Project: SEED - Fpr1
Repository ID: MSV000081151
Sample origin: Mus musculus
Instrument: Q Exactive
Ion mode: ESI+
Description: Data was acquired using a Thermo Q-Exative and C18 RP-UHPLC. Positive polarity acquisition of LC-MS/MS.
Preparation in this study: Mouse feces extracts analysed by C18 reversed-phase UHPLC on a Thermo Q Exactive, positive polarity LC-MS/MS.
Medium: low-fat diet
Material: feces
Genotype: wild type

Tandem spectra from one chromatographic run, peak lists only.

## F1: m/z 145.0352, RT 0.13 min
<mz_array>84.9599 122.0193 102.9703 121.9663 120.9809 97.0077 56.9653</mz_array>
<intensity_array>1.000 0.605 0.222 0.127 0.081 0.043 0.036</intensity_array>

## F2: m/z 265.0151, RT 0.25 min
<mz_array>218.9838 122.0712 200.9728 219.9847 190.9887 241.9996 144.0478 158.9966 98.9753</mz_array>
<intensity_array>1.000 0.237 0.137 0.126 0.092 0.066 0.056 0.035 0.032</intensity_array>

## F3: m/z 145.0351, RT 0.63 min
<mz_array>84.9598 122.0192 102.9702 72.0810 120.9808 121.9662 97.0076 112.1121 56.9652</mz_array>
<intensity_array>1.000 0.893 0.190 0.119 0.076 0.068 0.064 0.034 0.034</intensity_array>

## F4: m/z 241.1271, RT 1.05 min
<mz_array>241.1271 194.9439 181.0950 217.9599 83.0217 81.0495</mz_array>
<intensity_array>1.000 0.250 0.192 0.176 0.045 0.035</intensity_array>

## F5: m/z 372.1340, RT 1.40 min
<mz_array>247.1189 327.0767 248.1223 134.0473 275.3064 166.8822 122.9632 113.0222</mz_array>
<intensity_array>1.000 0.135 0.121 0.065 0.035 0.034 0.032 0.031</intensity_array>

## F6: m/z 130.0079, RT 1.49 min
<mz_array>87.0041 113.9637 97.0077 88.9526 96.0094 77.9989 120.0237 125.9611 86.0065 71.9296 107.9506 111.9683</mz_array>
<intensity_array>1.000 0.306 0.255 0.105 0.096 0.079 0.067 0.057 0.044 0.041 0.040 0.032</intensity_array>

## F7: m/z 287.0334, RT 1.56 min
<mz_array>264.0177 282.0286 238.0389 256.0497 265.0208 236.0225 116.0705 244.0091 263.1492 168.0717 66.0321 66.9145 54.0384</mz_array>
<intensity_array>1.000 0.957 0.270 0.082 0.080 0.061 0.061 0.049 0.045 0.039 0.038 0.038 0.032</intensity_array>

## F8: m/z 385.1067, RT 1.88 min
<mz_array>164.0707 182.0815 140.0682 136.0755 232.9276 141.0715 122.0597 359.8957 358.8986 108.1074 54.9421</mz_array>
<intensity_array>1.000 0.886 0.632 0.219 0.069 0.060 0.049 0.049 0.045 0.041 0.031</intensity_array>

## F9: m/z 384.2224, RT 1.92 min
<mz_array>140.0682 164.0704 182.0810 74.0967 136.0759</mz_array>
<intensity_array>1.000 0.225 0.199 0.059 0.040</intensity_array>

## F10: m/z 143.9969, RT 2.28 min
<mz_array>84.9598 79.0181 122.0192 88.0232 102.9702 120.0236 70.0129 120.9808 56.9652 121.9662 97.0076</mz_array>
<intensity_array>1.000 0.450 0.306 0.224 0.199 0.105 0.091 0.073 0.066 0.065 0.041</intensity_array>

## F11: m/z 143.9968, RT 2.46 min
<mz_array>84.9598 79.0181 88.0232 122.0192 102.9703 70.0129 120.0236 56.9653 121.9661 120.9808 97.0077</mz_array>
<intensity_array>1.000 0.811 0.415 0.335 0.208 0.133 0.118 0.098 0.081 0.080 0.044</intensity_array>

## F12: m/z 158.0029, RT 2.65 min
<mz_array>125.0026 97.0076 106.9920 128.9507 55.9349 146.9614 135.9454 153.9558 78.9972 125.9611 90.9476 88.9685 72.9373 107.9504 56.9653 73.0287 87.0440 114.9716</mz_array>
<intensity_array>1.000 0.409 0.394 0.332 0.312 0.231 0.174 0.120 0.078 0.069 0.068 0.067 0.057 0.056 0.050 0.045 0.035 0.030</intensity_array>
